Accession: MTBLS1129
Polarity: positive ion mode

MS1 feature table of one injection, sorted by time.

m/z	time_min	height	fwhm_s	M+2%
476.085	2.67	6.2e3	2	-
618.454	2.67	5.6e3	2	-
409.180	2.67	4.9e3	2	-
987.915	2.67	4.8e3	2	-
617.712	2.67	4.8e3	3	-
711.501	2.67	4.7e3	3	-
601.897	2.67	4.6e3	2	-
829.755	2.67	4.4e3	2	-
236.070	2.67	4.1e3	3	-
706.085	2.67	3.6e4	2	-
706.225	2.67	3.0e4	2	-
823.597	2.67	2.6e4	2	-
666.841	2.67	2.4e4	2	-
705.941	2.67	2.3e4	2	-
706.366	2.67	2.3e4	2	-
617.946	2.67	1.9e4	3	-
823.434	2.67	1.7e4	2	-
823.928	2.67	1.7e4	2	-
570.897	2.67	1.6e4	3	-
617.824	2.67	1.6e4	2	-
706.515	2.67	1.5e4	3	-
618.202	2.67	1.4e4	2	-
667.597	2.67	1.3e4	2	-
571.500	2.67	1.2e4	2	-
494.922	2.67	9.7e3	3	-
713.625	2.67	8.6e3	3	-
706.656	2.67	8.1e3	2	-
676.578	2.67	6.2e3	2	-
988.315	2.67	5.7e3	3	-
888.786	2.67	5.7e3	2	-
824.268	2.67	5.2e3	2	-
988.515	2.67	4.2e3	3	-
829.923	2.67	4.1e3	2	-
711.650	2.67	3.9e3	2	-
699.355	2.68	1.7e4	2	-
699.105	2.68	1.1e4	2	-
705.792	2.68	8.3e3	3	-
988.306	2.68	5.4e3	3	-
676.328	2.68	5.2e3	2	-
727.877	2.68	5.1e3	3	-
624.049	2.68	3.8e3	3	-
728.217	2.68	1.3e4	3	-
728.045	2.68	1.2e4	2	-
624.329	2.68	1.2e4	2	-
624.186	2.68	9.5e3	2	-
624.475	2.68	8.9e3	2	-
728.550	2.68	7.8e3	2	-
624.617	2.68	6.5e3	2	-
873.854	2.68	5.0e3	2	-
336.191	2.68	4.2e3	2	-
624.762	2.68	3.9e3	2	-
272.186	2.69	1.8e4	2	-
147.091	2.69	1.5e4	4	-
215.125	2.69	1.2e4	3	-
377.144	2.69	6.7e3	2	-
218.977	2.69	4.7e3	2	-
873.665	2.69	4.6e3	3	-
617.362	2.69	1.9e4	2	-
793.386	2.70	7.4e3	3	-
829.999	2.70	6.2e3	2	-
328.158	2.70	4.9e3	2	-
904.824	2.70	4.5e3	2	-
766.767	2.70	3.1e4	3	-
787.117	2.70	2.5e4	2	-
630.297	2.70	1.9e4	2	-
830.595	2.70	9.8e3	2	-
763.368	2.70	9.6e3	2	-
774.150	2.70	9.6e3	2	-
830.199	2.70	8.9e3	2	-
783.624	2.70	8.2e3	2	-
773.956	2.70	7.8e3	2	-
783.378	2.70	7.5e3	2	-
793.186	2.70	7.4e3	2	-
637.691	2.70	6.2e3	2	-
796.608	2.70	5.6e3	2	-
792.981	2.70	5.4e3	2	-
967.425	2.70	5.4e3	2	-
637.891	2.70	5.2e3	3	-
783.124	2.70	5.0e3	2	-
905.027	2.70	4.8e3	3	-
967.177	2.70	4.7e3	2	-
637.487	2.70	4.6e3	2	-
904.619	2.70	4.2e3	2	-
770.751	2.70	3.8e3	2	-
792.862	2.70	3.8e3	2	-
947.963	2.71	3.2e4	2	-
461.014	2.71	2.6e4	2	-
461.265	2.71	2.5e4	2	-
630.100	2.71	2.3e4	2	-
766.959	2.71	2.0e4	3	-
957.949	2.71	1.8e4	2	-
957.697	2.71	1.5e4	2	-
629.895	2.71	1.3e4	2	-
630.501	2.71	1.1e4	2	-
830.401	2.71	1.0e4	3	-
614.348	2.71	9.1e3	2	-
638.803	2.71	8.4e3	2	-
796.852	2.71	8.0e3	2	-
774.352	2.71	7.8e3	3	-
763.566	2.71	7.8e3	2	-
